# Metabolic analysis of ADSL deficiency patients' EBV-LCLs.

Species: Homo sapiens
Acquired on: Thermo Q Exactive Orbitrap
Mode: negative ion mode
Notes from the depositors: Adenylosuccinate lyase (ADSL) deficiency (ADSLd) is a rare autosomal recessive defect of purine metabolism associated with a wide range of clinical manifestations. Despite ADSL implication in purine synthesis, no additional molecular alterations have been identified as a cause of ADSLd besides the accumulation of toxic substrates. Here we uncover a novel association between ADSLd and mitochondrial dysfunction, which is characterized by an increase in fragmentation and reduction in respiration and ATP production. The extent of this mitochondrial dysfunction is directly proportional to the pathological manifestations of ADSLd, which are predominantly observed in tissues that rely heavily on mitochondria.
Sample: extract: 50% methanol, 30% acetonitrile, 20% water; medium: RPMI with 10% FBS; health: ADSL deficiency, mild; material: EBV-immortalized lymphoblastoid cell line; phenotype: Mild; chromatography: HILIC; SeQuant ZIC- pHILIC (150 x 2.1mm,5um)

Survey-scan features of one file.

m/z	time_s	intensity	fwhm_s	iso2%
338.845	1104	6.0e4	13	-
240.896	1104	5.9e4	9	-
298.862	1105	6.9e5	10	-
141.974	1105	6.8e5	17	-
94.993	1105	5.8e5	17	-
278.852	1105	5.0e5	11	-
420.801	1105	4.6e5	11	-
292.828	1105	4.5e5	9	-
156.913	1105	2.8e5	13	-
436.774	1105	2.7e5	8	-
119.002	1105	2.5e5	15	-
398.818	1105	2.3e5	9	-
360.798	1105	2.2e5	9	-
300.860	1105	1.6e5	10	-
400.790	1105	1.5e5	8	-
520.756	1105	1.4e5	10	-
414.766	1105	1.4e5	10	-
134.926	1105	1.3e5	15	-
294.826	1105	1.3e5	6	-
210.882	1105	1.2e5	8	-
564.721	1105	1.1e5	11	-
466.762	1105	9.7e4	11	-
444.780	1105	9.6e4	6	-
496.712	1105	9.4e4	9	-
438.772	1105	9.0e4	8	-
242.895	1105	8.9e4	6	-
626.721	1105	7.8e4	11	-
360.862	1105	7.7e4	9	-
526.764	1105	7.3e4	11	-
240.857	1105	6.9e4	8	-
602.677	1105	6.8e4	8	-
224.883	1105	5.9e4	10	-
376.811	1105	5.5e4	6	-
174.924	1105	5.2e4	9	-
400.817	1105	5.1e4	6	-
256.870	1105	5.0e4	9	-
506.781	1105	5.0e4	10	-
174.918	1106	1.3e5	14	-
190.892	1106	9.5e4	11	-
272.838	1106	7.4e4	6	-
98.948	1106	5.2e4	8	-
123.902	1108	4.3e5	23	-
95.980	1108	2.4e5	25	-
156.939	1108	1.7e5	19	-
216.907	1109	5.1e4	14	-
116.965	1110	9.6e4	10	-
116.973	1110	6.8e4	15	-
115.004	1110	5.9e4	10	-
121.030	1113	6.7e5	4	-
115.040	1113	3.3e5	5	-
105.936	1114	4.2e5	14	-
219.164	1114	8.6e4	57	-
532.773	1114	5.8e4	8	-
219.209	1114	5.0e4	27	-
125.900	1115	1.3e5	10	-
432.816	1117	1.9e5	10	-
371.847	1117	5.7e4	6	-
116.929	1118	3.6e5	6	-
99.009	1118	6.8e4	20	-
538.781	1118	6.5e4	9	-
73.030	1119	3.9e5	41	-
350.870	1119	1.7e5	24	-
219.186	1119	8.3e4	29	-
114.938	1119	6.8e4	9	-
516.798	1119	6.2e4	6	-
80.012	1121	7.0e5	8	-
416.842	1121	1.9e5	22	-
78.959	1122	1.1e5	167	-
111.009	1122	5.0e4	133	-
122.994	1123	7.6e4	5	-
405.847	1123	5.0e4	20	-
355.873	1124	5.4e4	19	-
410.825	1124	5.2e4	14	-
125.900	1126	1.4e5	6	-
114.938	1126	6.4e4	18	-
200.933	1126	5.8e4	34	-
522.806	1126	5.2e4	28	-
121.030	1127	6.8e5	8	-
123.946	1127	1.0e5	6	-
114.934	1127	9.2e4	5	-
347.886	1128	9.7e4	33	-
456.835	1128	6.3e4	19	-
100.990	1128	5.0e4	20	-
400.868	1129	3.1e5	64	-
115.004	1129	5.3e4	31	-
125.900	1131	1.0e5	15	-
408.855	1131	5.2e4	24	-
116.929	1133	6.9e5	8	-
95.980	1133	2.9e5	283	-
101.981	1133	8.3e4	102	-
367.882	1133	7.3e4	34	-
506.833	1135	8.0e4	54	-
91.040	1137	3.1e5	19	-
142.051	1137	1.8e5	258	-
125.900	1137	1.2e5	14	-
612.797	1137	5.8e4	38	-
352.864	1137	5.2e4	33	-
440.861	1138	1.1e5	55	-
344.877	1138	9.4e4	39	-
417.856	1140	5.5e4	42	-
138.020	1145	6.9e5	55	-
264.908	1145	8.4e4	111	-
84.009	1146	7.1e5	9	-
91.040	1146	2.8e5	5	-
156.943	1147	6.6e5	5	-
116.960	1147	2.8e5	14	-
222.915	1147	2.7e5	183	-
364.874	1147	7.6e4	57	-
397.860	1147	6.9e4	41	-
291.896	1149	1.2e5	60	-
311.892	1149	1.0e5	52	-
434.844	1150	9.0e4	258	-
180.958	1150	8.7e4	153	-
436.845	1150	5.9e4	57	-
500.815	1151	6.6e4	97	-
156.943	1152	6.4e5	19	-
195.906	1152	5.3e5	5	-
98.025	1152	3.4e5	57	-
272.883	1152	1.9e5	5	-
192.911	1152	1.6e5	5	-
123.946	1152	1.5e5	9	-
114.934	1152	1.4e5	6	-
196.903	1152	1.4e5	5	-
158.944	1152	1.1e5	211	-
118.927	1152	9.7e4	9	-
101.024	1154	3.1e5	12	-
125.900	1154	1.1e5	6	-
99.009	1154	5.1e4	13	-
73.030	1159	3.3e5	5	-
195.906	1160	5.6e5	5	-
117.929	1160	3.5e5	6	-
272.883	1160	1.8e5	5	-
114.934	1160	1.5e5	6	-
370.873	1160	6.8e4	68	-
125.900	1163	1.1e5	11	-
94.964	1164	7.0e4	157	-
99.009	1164	5.1e4	10	-
101.024	1165	3.2e5	17	-
219.144	1165	5.1e4	24	-
80.917	1169	2.5e5	103	-
96.960	1169	9.0e4	188	-
174.947	1169	5.1e4	114	-
246.930	1170	7.8e4	148	-
121.030	1171	7.2e5	5	-
73.030	1171	3.7e5	47	-
200.957	1171	7.7e4	157	-
99.009	1173	5.2e4	27	-
91.040	1174	2.9e5	40	-
101.024	1175	3.6e5	43	-
125.900	1175	1.1e5	28	-
114.938	1175	7.0e4	41	-
115.004	1177	5.0e4	15	-
146.966	1178	3.2e5	80	-
96.977	1180	2.0e5	313	-
121.030	1182	7.2e5	8	-
219.186	1182	7.3e4	11	-
288.887	1186	8.4e4	71	-
123.946	1187	1.3e5	6	-
114.934	1187	1.1e5	5	-
114.938	1188	6.4e4	6	-
91.040	1189	3.2e5	13	-
308.883	1191	5.1e4	45	-
118.009	1193	7.1e4	144	-
121.030	1196	7.2e5	9	-
105.936	1196	3.8e5	24	-
341.869	1196	5.1e4	18	-
122.994	1197	5.7e4	9	-
84.009	1198	7.1e5	8	-
156.943	1198	5.5e5	6	-
195.906	1198	3.7e5	5	-
117.929	1198	2.9e5	5	-
114.934	1198	1.4e5	5	-
192.911	1198	1.3e5	5	-
99.926	1198	9.3e4	26	-
196.903	1198	8.3e4	6	-
118.927	1198	7.8e4	10	-
219.164	1200	8.4e4	97	-
156.943	1203	5.8e5	10	-
125.900	1203	1.1e5	33	-
121.030	1205	7.2e5	13	-
84.009	1205	6.2e5	6	-
74.994	1206	1.9e5	163	-
134.961	1207	2.5e5	170	-
98.025	1214	3.1e5	34	-
73.030	1218	3.6e5	28	-
114.938	1219	7.8e4	37	-
121.030	1221	7.0e5	10	-
84.009	1225	6.7e5	28	-
120.972	1225	3.1e5	174	-
125.900	1226	1.2e5	22	-
196.936	1226	8.5e4	168	-
175.061	1229	1.7e5	60	-
156.943	1230	5.8e5	64	-
101.024	1233	3.2e5	13	-
172.970	1233	1.1e5	171	-
219.186	1233	7.4e4	22	-
100.988	1233	5.3e4	11	-
256.891	1234	5.6e4	89	-
114.938	1237	6.8e4	10	-
191.020	1238	1.8e5	165	-
123.946	1238	1.0e5	5	-
191.056	1239	7.7e4	52	-
168.961	1239	5.1e4	75	-
125.900	1240	1.3e5	13	-
262.145	1240	5.3e4	65	-
147.030	1244	1.5e5	60	-
188.093	1247	7.9e4	55	-
255.901	1247	5.7e4	32	-
84.009	1248	6.3e5	23	-
114.938	1248	7.8e4	14	-
125.900	1249	1.1e5	15	-
170.102	1249	9.4e4	38	-
219.185	1249	7.0e4	20	-
266.929	1252	6.9e4	174	-
105.936	1253	3.5e5	14	-
115.040	1255	3.8e5	185	-
125.900	1255	1.2e5	14	-
114.952	1255	6.4e4	140	-
279.233	1255	5.2e4	27	-
138.020	1260	6.4e5	69	-
78.919	1262	2.5e5	20	-
200.986	1264	6.3e4	66	-
91.040	1265	3.4e5	84	-
73.030	1267	3.7e5	35	-
219.186	1267	7.5e4	24	-
190.016	1267	5.9e4	13	-
125.900	1269	1.1e5	6	-
78.919	1270	3.2e5	8	-
235.122	1272	5.9e4	20	-
84.009	1274	6.4e5	22	-
125.900	1275	1.8e5	15	-
78.919	1286	3.4e5	41	-
84.009	1288	7.1e5	6	-
114.936	1288	8.1e4	43	-
107.934	1289	3.7e5	28	-
272.883	1290	1.0e5	10	-
373.124	1292	1.4e5	27	-
125.900	1294	1.9e5	13	-
91.040	1295	3.2e5	29	-
374.127	1295	5.8e4	23	-
80.917	1298	3.8e5	40	-
73.030	1301	4.3e5	49	-
219.187	1301	9.0e4	22	-
337.906	1301	6.6e4	31	-
219.142	1301	5.3e4	68	-
219.186	1302	8.8e4	32	-
143.916	1306	4.3e5	5	-
195.906	1306	4.3e5	5	-
117.929	1306	3.1e5	5	-
123.946	1306	1.8e5	6	-
272.883	1306	1.5e5	5	-
192.911	1306	1.4e5	5	-
114.934	1306	1.3e5	5	-
99.926	1306	9.9e4	5	-
196.903	1306	9.7e4	6	-
98.025	1307	3.6e5	74	-
125.900	1310	1.8e5	22	-
80.965	1311	2.7e5	278	-
171.969	1312	5.2e4	59	-
115.004	1313	6.1e4	128	-
114.936	1315	8.3e4	15	-
219.186	1315	8.3e4	6	-
436.845	1315	5.3e4	61	-
143.916	1316	3.4e5	5	-
192.911	1316	6.1e4	9	-
330.881	1316	5.8e4	97	-
219.164	1317	1.0e5	206	-
118.918	1317	5.3e4	8	-
98.025	1318	3.5e5	6	-
311.892	1323	7.2e4	156	-
198.865	1323	5.7e4	124	-
125.900	1325	1.5e5	15	-
118.918	1327	5.7e4	9	-
78.919	1330	2.9e5	122	-
364.874	1330	6.9e4	122	-
125.900	1331	2.0e5	17	-
397.860	1332	7.0e4	80	-
114.936	1338	7.5e4	15	-
117.929	1340	4.1e5	5	-
195.906	1340	3.4e5	5	-
143.916	1340	1.9e5	5	-
114.934	1340	1.4e5	6	-
99.926	1340	1.3e5	8	-
272.884	1340	1.3e5	6	-
192.911	1340	9.7e4	6	-
126.905	1341	2.5e5	86	-
80.965	1343	2.6e5	28	-
107.934	1346	4.6e5	172	-
125.900	1346	2.2e5	12	-
94.993	1348	2.4e5	10	-
219.186	1348	9.0e4	29	-
96.970	1349	6.8e5	6	-
219.167	1350	9.1e4	33	-
98.025	1352	3.7e5	34	-
114.936	1352	8.5e4	11	-
73.030	1353	4.3e5	65	-
125.900	1354	1.8e5	15	-
142.051	1354	1.2e5	11	-
96.970	1355	7.0e5	33	-
80.917	1355	2.7e5	9	-
80.965	1358	2.7e5	127	-
98.025	1359	3.8e5	8	-
80.917	1361	2.8e5	13	-
144.975	1373	6.6e5	32	-
219.186	1373	9.0e4	28	-
98.025	1378	3.9e5	23	-
219.208	1381	5.7e4	42	-
142.051	1382	1.4e5	37	-
90.971	1385	6.6e5	13	-
125.900	1386	2.0e5	48	-
80.917	1387	2.7e5	13	-
94.993	1390	1.3e5	38	-
96.970	1391	5.7e5	18	-
73.030	1391	4.2e5	13	-
114.936	1391	8.0e4	23	-
98.025	1392	3.6e5	14	-
125.900	1392	2.1e5	30	-
417.857	1396	5.2e4	46	-
219.190	1396	5.1e4	19	-
144.975	1399	6.4e5	20	-
219.167	1401	7.9e4	18	-
114.936	1403	7.4e4	20	-
90.971	1405	6.2e5	17	-
98.025	1406	3.9e5	14	-
219.186	1410	9.2e4	10	-
90.971	1414	5.7e5	5	-
96.970	1414	5.4e5	31	-
219.167	1414	8.2e4	10	-
73.030	1415	4.3e5	20	-
98.025	1417	3.6e5	6	-
90.971	1419	5.4e5	18	-
219.186	1422	1.0e5	13	-
98.025	1423	3.5e5	8	-
125.900	1423	1.6e5	11	-
144.975	1424	6.5e5	20	-
142.051	1424	1.3e5	55	-
129.056	1425	3.7e5	264	-
219.186	1425	9.9e4	19	-
117.929	1427	2.3e5	5	-
143.916	1427	2.2e5	5	-
195.906	1427	2.1e5	5	-
272.884	1427	1.3e5	5	-
219.210	1427	5.9e4	15	-
114.056	1428	3.0e5	24	-
125.900	1430	2.1e5	9	-
76.970	1434	1.9e5	363	-
125.900	1436	2.1e5	20	-
144.975	1441	6.7e5	10	-
114.936	1441	7.2e4	17	-
100.041	1442	2.4e5	371	-
90.971	1443	5.0e5	11	-
94.993	1444	9.4e4	18	-
219.206	1446	5.0e4	10	-
114.936	1448	8.7e4	20	-
144.975	1451	6.5e5	9	-
90.971	1451	4.9e5	20	-
96.970	1452	5.0e5	8	-
80.917	1452	2.5e5	6	-
78.919	1452	2.1e5	12	-
96.960	1453	9.6e4	9	-
125.900	1455	1.6e5	10	-
219.167	1458	9.2e4	39	-
80.917	1460	2.7e5	10	-
144.975	1461	5.9e5	14	-
219.186	1461	1.0e5	38	-
114.936	1461	1.0e5	10	-
94.993	1464	9.5e4	6	-
96.970	1465	5.2e5	19	-
142.051	1465	1.1e5	9	-
125.900	1466	1.9e5	29	-
90.971	1467	4.7e5	33	-
98.025	1469	4.0e5	46	-
144.975	1470	5.8e5	8	-
80.917	1470	2.6e5	18	-
98.025	1476	3.7e5	5	-
114.936	1480	9.1e4	6	-
114.936	1486	9.1e4	10	-
103.999	1490	3.8e5	89	-
125.900	1490	1.9e5	27	-
143.916	1493	2.9e5	5	-
195.906	1493	2.5e5	5	-
117.929	1493	1.9e5	5	-
272.884	1493	1.5e5	5	-
